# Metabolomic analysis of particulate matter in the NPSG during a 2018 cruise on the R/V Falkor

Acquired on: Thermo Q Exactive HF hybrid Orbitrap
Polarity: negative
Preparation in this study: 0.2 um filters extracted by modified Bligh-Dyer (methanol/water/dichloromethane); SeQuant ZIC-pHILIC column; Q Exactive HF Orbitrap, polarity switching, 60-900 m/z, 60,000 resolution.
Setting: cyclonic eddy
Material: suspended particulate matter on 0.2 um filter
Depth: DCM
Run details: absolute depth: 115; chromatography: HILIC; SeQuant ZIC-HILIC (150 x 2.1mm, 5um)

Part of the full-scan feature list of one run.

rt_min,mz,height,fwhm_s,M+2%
6.75,185.118,1.3e5,20,-
6.77,80.964,5.3e5,40,-
6.77,101.060,3.5e5,89,-
6.77,389.182,1.2e5,25,-
6.77,293.125,1.0e5,6,-
6.77,96.056,9.5e4,7,-
6.78,151.039,1.5e5,41,-
6.78,259.083,9.4e4,13,-
6.80,146.071,1.1e5,17,-
6.80,245.139,1.1e5,5,-
6.81,138.066,1.4e5,9,-
6.81,61.009,1.4e5,18,-
6.81,125.899,1.2e5,36,-
6.81,205.159,9.3e4,6,-
6.83,99.019,1.6e5,25,-
6.83,125.035,1.5e5,6,-
6.83,60.976,1.1e5,7,-
6.84,154.947,2.7e5,101,-
6.84,144.056,1.3e5,15,-
6.84,200.173,9.8e4,20,-
6.84,185.045,9.4e4,13,-
6.87,61.027,2.5e5,14,-
6.87,239.140,1.2e5,24,-
6.90,87.008,5.2e5,98,-
6.90,72.008,9.8e4,11,-
6.92,161.045,3.6e5,67,-
6.92,137.940,1.2e5,21,-
6.93,172.976,1.7e5,42,-
6.95,245.140,1.3e5,9,-
6.95,96.008,1.2e5,15,-
6.95,287.150,9.7e4,8,-
6.95,231.124,9.1e4,12,-
6.96,131.035,4.6e5,5,-
6.96,105.959,4.5e5,87,-
6.96,92.024,3.4e5,5,-
6.96,120.056,3.4e5,6,-
6.96,136.051,3.2e5,10,-
6.96,121.051,2.7e5,9,-
6.96,173.082,2.6e5,44,-
6.96,147.066,2.3e5,7,-
6.96,163.062,2.3e5,5,-
6.96,133.051,2.3e5,5,-
6.96,122.035,1.9e5,4,-
6.96,162.066,1.5e5,7,-
6.96,137.035,1.2e5,45,-
6.96,199.061,1.1e5,15,-
6.99,301.129,1.3e5,15,-
6.99,348.870,9.9e4,8,-
6.99,119.060,9.0e4,9,-
7.01,172.957,5.0e5,115,-
7.01,165.019,2.2e5,25,-
7.01,61.009,1.7e5,21,-
7.02,61.036,2.2e5,37,-
7.02,363.166,1.2e5,28,-
7.02,345.156,1.0e5,25,-
7.04,116.071,1.4e5,13,-
7.05,111.019,1.2e5,12,-
7.05,227.092,1.0e5,7,-
7.07,151.025,2.3e5,15,-
7.07,74.024,1.2e5,6,-
7.07,96.969,1.0e5,15,-
7.08,143.070,3.3e5,273,-
7.08,346.872,1.2e5,19,-
7.10,61.017,5.4e5,10,-
7.10,61.027,2.3e5,11,-
7.10,105.935,1.2e5,21,-
7.11,60.974,1.6e5,30,-
7.11,206.075,1.2e5,9,-
7.11,156.000,1.1e5,38,-
7.13,80.916,5.8e5,4,-
7.13,138.066,1.5e5,9,-
7.13,255.088,1.2e5,9,-
7.13,72.992,1.1e5,6,-
7.15,114.935,4.8e5,63,-
7.15,65.013,4.0e5,5,-
7.15,263.114,2.3e5,136,-
7.16,124.121,2.1e5,15,-
7.16,60.979,1.6e5,18,-
7.16,138.022,1.2e5,7,-
7.18,80.011,7.2e5,4,-
7.18,180.957,4.9e5,4,-
7.18,129.018,4.2e5,63,-
7.18,127.039,3.6e5,56,-
7.18,156.942,2.5e5,29,-
7.18,119.034,1.7e5,58,-
7.18,169.086,1.3e5,5,-
7.18,301.166,1.2e5,6,-
7.19,131.035,3.2e5,6,-
7.19,198.078,1.8e5,12,-
7.19,146.071,1.4e5,10,-
7.19,245.140,1.3e5,10,-
7.21,150.055,1.4e5,10,-
7.21,238.949,1.2e5,9,-
7.21,199.134,9.2e4,9,-
7.22,190.974,1.4e5,25,-
7.24,61.004,1.7e5,27,-
7.25,61.115,6.7e5,50,-
7.25,60.870,6.3e5,9,-
7.25,191.092,9.5e4,5,-
7.27,61.010,1.6e5,24,-
7.27,60.975,1.5e5,10,-
7.28,61.027,2.3e5,13,-
7.28,102.055,1.3e5,36,-
7.30,92.024,4.9e5,4,-
7.30,65.013,4.6e5,4,-
7.30,82.040,4.4e5,4,-
7.30,110.035,2.6e5,16,-
7.30,74.024,1.4e5,7,-
7.30,191.056,1.1e5,9,-
7.31,299.685,4.3e5,39,-
7.31,114.019,2.1e5,15,-
7.33,115.075,4.8e5,81,-
7.33,227.421,2.1e5,19,-
7.33,61.998,1.6e5,4,-
7.33,227.129,1.2e5,25,-
7.34,167.851,4.1e5,38,-
7.34,103.039,1.7e5,81,-
7.34,293.176,1.2e5,5,-
7.34,71.013,9.1e4,11,-
7.37,61.027,2.5e5,15,-
7.39,390.822,4.9e5,33,-
7.39,117.055,1.1e5,12,-
7.39,303.145,9.5e4,12,-
7.40,296.688,6.0e5,3,-
7.40,298.686,4.7e5,5,-
7.40,60.981,4.6e5,4,-
7.40,141.922,1.5e5,8,-
7.42,171.067,7.1e5,5,-
7.42,157.051,6.5e5,4,-
7.42,130.040,6.5e5,6,-
7.42,187.062,2.4e5,6,-
7.42,286.731,1.3e5,7,-
7.43,159.066,5.2e5,26,-
7.43,307.678,2.3e5,40,-
7.43,221.895,1.6e5,7,-
7.45,92.024,7.1e5,6,-
7.45,118.040,6.9e5,6,-
7.45,68.013,6.9e5,6,-
7.45,148.051,6.3e5,7,-
7.45,121.051,6.2e5,10,-
7.45,65.013,6.2e5,5,-
7.45,82.029,5.5e5,7,-
7.45,105.045,5.3e5,5,-
7.45,134.035,4.7e5,8,-
7.45,150.067,4.6e5,7,-
7.45,122.035,3.8e5,6,-
7.45,81.045,3.8e5,9,-
7.45,136.051,3.8e5,7,-
7.45,65.997,3.7e5,14,-
7.45,189.077,3.0e5,13,-
7.45,124.051,2.7e5,10,-
7.45,111.055,1.7e5,9,-
7.46,114.055,2.1e5,14,-
7.46,330.862,1.6e5,23,-
7.46,332.860,1.6e5,28,-
7.48,229.108,1.5e5,6,-
7.49,60.947,2.9e5,35,-
7.49,302.683,2.8e5,41,-
7.49,60.975,2.0e5,29,-
7.49,241.108,1.2e5,21,-
7.51,252.884,5.6e5,29,-
7.51,60.957,2.8e5,37,-
7.51,268.732,2.5e5,16,-
7.51,61.998,2.0e5,6,-
7.52,224.763,6.4e5,41,-
7.52,169.849,4.9e5,38,-
7.52,304.681,3.6e5,43,-
7.52,267.736,2.3e5,21,-
7.52,171.847,1.8e5,38,-
7.52,226.761,1.7e5,20,-
7.52,138.906,1.2e5,5,-
7.52,374.869,1.0e5,6,-
7.54,293.176,1.1e5,9,-
7.55,60.957,2.8e5,35,-
7.55,315.145,1.3e5,8,-
7.55,158.008,1.1e5,14,-
7.57,61.027,2.9e5,5,-
7.57,180.842,2.6e5,30,-
7.57,227.417,2.0e5,26,-
7.57,200.823,1.9e5,13,-
7.57,80.902,1.6e5,17,-
7.60,60.870,5.6e5,6,-
7.60,134.960,2.9e5,85,-
7.60,394.818,2.1e5,31,-
7.60,61.004,1.8e5,14,-
7.62,83.049,1.5e5,34,-
7.62,141.922,1.4e5,6,-
7.62,128.034,1.3e5,48,-
7.63,80.902,1.5e5,20,-
7.65,60.967,5.4e5,17,-
7.65,102.988,2.2e5,34,-
7.66,178.844,3.3e5,36,-
7.66,306.678,2.9e5,45,-
7.66,201.113,2.5e5,56,-
7.66,61.027,2.5e5,21,-
7.66,330.862,1.3e5,7,-
7.68,392.820,6.3e5,35,-
7.68,65.013,3.9e5,17,-
7.68,165.018,1.5e5,14,-
7.68,144.056,1.3e5,7,-
7.69,68.013,4.7e5,6,-
7.69,92.024,4.2e5,9,-
7.69,123.055,4.0e5,22,-
7.69,131.035,3.2e5,5,-
7.69,171.067,2.7e5,5,-
7.69,111.055,2.3e5,16,-
7.69,65.997,2.2e5,6,-
7.69,138.066,2.0e5,17,-
7.69,95.024,1.6e5,9,-
7.69,146.072,1.3e5,18,-
7.69,93.008,9.5e4,7,-
7.71,148.961,2.8e5,45,-
7.71,119.034,1.8e5,28,-
7.71,308.677,1.5e5,32,-
7.74,226.761,1.8e5,7,-
7.75,156.000,1.7e5,24,-
7.75,273.098,1.4e5,30,-
7.77,60.016,2.1e5,64,-
7.77,61.009,1.5e5,12,-
7.77,199.097,1.0e5,15,-
7.78,75.993,7.0e5,70,-
7.78,61.036,2.5e5,47,-
7.80,235.119,1.2e5,18,-
7.81,61.115,5.7e5,12,-
7.81,61.017,5.2e5,9,-
7.81,227.418,2.2e5,19,-
7.81,291.145,1.6e5,35,-
7.81,101.034,1.5e5,89,-
7.81,165.019,1.1e5,23,-
7.83,96.911,6.9e5,9,-
7.83,94.913,6.4e5,8,-
7.83,245.103,1.8e5,41,-
7.83,332.859,1.7e5,7,-
7.83,271.119,1.3e5,13,-
7.83,80.929,1.2e5,19,-
7.84,61.003,2.6e5,5,-
7.86,134.981,2.8e5,37,-
7.86,60.974,1.6e5,32,-
7.86,253.093,1.5e5,8,-
7.86,60.978,1.4e5,25,-
7.86,190.974,1.3e5,12,-
7.87,82.029,3.7e5,7,-
7.87,122.035,2.7e5,8,-
7.87,157.051,2.6e5,6,-
7.87,133.984,2.4e5,55,-
7.87,162.067,1.3e5,10,-
7.87,191.056,9.5e4,11,-
7.89,80.011,5.5e5,5,-
7.89,298.686,3.8e5,5,-
7.89,220.767,3.6e5,44,-
7.89,346.872,2.3e5,9,-
7.89,348.870,1.4e5,9,-
7.89,143.920,9.3e4,5,-
7.90,131.035,2.0e5,15,-
7.92,259.732,3.3e5,14,-
7.92,110.035,2.7e5,11,-
7.92,61.010,2.0e5,10,-
7.92,65.997,2.0e5,8,-
7.92,114.019,1.4e5,7,-
7.92,125.035,1.3e5,8,-
7.92,99.019,1.2e5,9,-
7.92,76.958,1.0e5,28,-
7.94,123.901,2.9e5,17,-
7.94,125.899,1.2e5,15,-
7.95,257.734,4.4e5,15,-
7.95,61.027,2.0e5,15,-
7.95,347.172,1.1e5,15,-
7.97,261.730,1.5e5,14,-
7.98,60.957,1.3e5,11,-
8.00,176.817,3.8e5,21,-
8.00,61.006,1.4e5,5,-
8.01,213.784,2.4e5,15,-
8.01,332.860,9.9e4,18,-
8.03,160.842,6.6e5,17,-
8.03,162.839,5.9e5,5,-
8.03,178.815,5.2e5,20,-
8.03,131.035,4.0e5,7,-
8.03,130.040,3.5e5,9,-
8.03,133.051,2.4e5,6,-
8.03,215.781,2.0e5,12,-
8.03,211.786,1.7e5,8,-
8.03,146.071,1.2e5,7,-
8.06,180.812,3.3e5,15,-
8.06,158.844,2.6e5,19,-
8.06,135.970,1.6e5,35,-
8.06,206.075,1.1e5,17,-
8.07,155.071,1.1e5,32,-
8.09,117.055,1.0e5,14,-
8.10,221.896,1.1e5,16,-
8.10,275.114,1.1e5,22,-
8.12,61.001,6.9e5,5,-
8.12,374.869,1.7e5,12,-
8.13,222.784,5.6e5,17,-
8.13,61.027,1.8e5,18,-
8.13,166.927,9.4e4,25,-
8.15,358.856,1.1e5,21,-
8.16,60.967,5.1e5,9,-
8.16,169.833,2.8e5,32,-
8.16,61.017,2.3e5,11,-
8.16,61.006,9.1e4,11,-
8.18,134.894,2.8e5,33,-
8.18,376.867,1.5e5,23,-
8.18,177.869,1.3e5,18,-
8.18,140.872,1.2e5,25,-
8.19,150.950,2.4e5,34,-
8.19,156.873,1.9e5,26,-
8.19,125.035,1.7e5,6,-
8.19,111.019,1.2e5,19,-
8.19,114.019,9.7e4,36,-
8.21,129.892,6.8e5,6,-
8.21,61.027,1.6e5,16,-
8.21,241.108,9.2e4,12,-
8.22,94.956,6.0e5,51,-
8.22,60.870,3.9e5,12,-
8.22,173.842,3.0e5,23,-
8.22,210.931,1.8e5,33,-
8.24,61.017,4.1e5,12,-
8.25,178.833,5.1e5,23,-
8.25,121.051,2.9e5,4,-
8.25,144.056,1.6e5,5,-
8.25,171.831,1.4e5,24,-
8.25,198.078,1.2e5,26,-
8.27,108.936,3.0e5,49,-
8.27,133.051,1.9e5,6,-
8.27,96.953,9.4e4,48,-
8.28,136.862,3.2e5,54,-
8.28,93.960,2.3e5,39,-
8.28,356.858,1.0e5,20,-
8.30,208.934,4.0e5,34,-
8.30,154.875,1.4e5,23,-
8.30,95.957,9.3e4,29,-
8.31,60.983,5.4e5,5,-
8.31,138.874,3.2e5,37,-
8.31,136.877,3.1e5,39,-
8.31,155.001,2.7e5,55,-
8.31,152.947,1.2e5,34,-
8.31,266.765,1.0e5,11,-
8.33,272.757,1.3e5,19,-
8.33,230.904,1.1e5,20,-
8.35,167.836,2.2e5,32,-
8.36,268.762,2.6e5,16,95
8.36,312.712,1.8e5,12,-
8.36,314.709,1.6e5,16,-
8.36,60.957,1.3e5,16,-
8.38,258.921,2.6e5,39,-
8.38,222.815,1.8e5,20,-
8.38,208.843,1.6e5,38,-
8.38,311.912,1.3e5,27,-
8.38,225.813,1.1e5,26,-
8.38,316.707,1.1e5,21,-
8.38,190.816,9.2e4,31,-
8.39,226.809,2.8e5,22,-
8.39,190.877,1.5e5,38,-
8.39,204.849,1.5e5,46,-
8.39,111.055,1.0e5,6,-
8.41,314.906,2.1e5,24,-
8.41,336.899,1.1e5,28,-
8.41,189.880,9.3e4,31,-
8.42,312.909,5.1e5,27,-
8.42,224.812,3.1e5,25,-
8.42,206.846,2.4e5,53,-
8.42,286.912,1.3e5,41,-
8.42,212.862,1.2e5,42,-
8.42,228.806,1.2e5,27,-
8.44,188.879,2.9e5,43,-
8.44,61.017,1.8e5,8,-
8.45,214.859,1.6e5,44,-
8.47,60.983,4.6e5,8,-
8.47,110.933,1.2e5,39,-
8.48,172.910,9.4e4,18,-
8.50,170.913,2.2e5,46,-
8.50,232.925,1.3e5,39,-
8.51,199.805,2.4e5,5,-
8.51,164.835,1.9e5,14,-
8.51,313.909,1.5e5,25,-
8.51,276.932,1.2e5,31,-
8.51,257.925,9.1e4,21,-
8.53,160.841,6.3e5,4,-
8.53,162.838,5.7e5,5,-
8.53,197.808,4.7e5,4,-
8.53,92.024,3.9e5,4,-
8.53,120.056,3.3e5,5,-
8.53,195.811,3.2e5,9,-
8.53,148.051,3.1e5,5,-
8.53,65.013,2.7e5,6,-
8.53,133.051,2.6e5,5,-
8.53,131.035,2.5e5,10,-
8.53,65.997,2.3e5,7,-
8.53,186.882,2.3e5,42,-
8.53,93.008,2.1e5,6,-
8.53,66.009,2.0e5,8,-
8.53,107.024,2.0e5,7,-
8.53,90.009,1.6e5,7,-
8.53,111.019,1.6e5,5,-
8.53,82.040,1.5e5,7,-
8.53,95.024,1.5e5,5,-
8.53,110.035,1.5e5,5,-
8.53,147.067,1.3e5,6,-
8.53,69.008,1.2e5,8,-
8.53,108.019,1.1e5,5,-
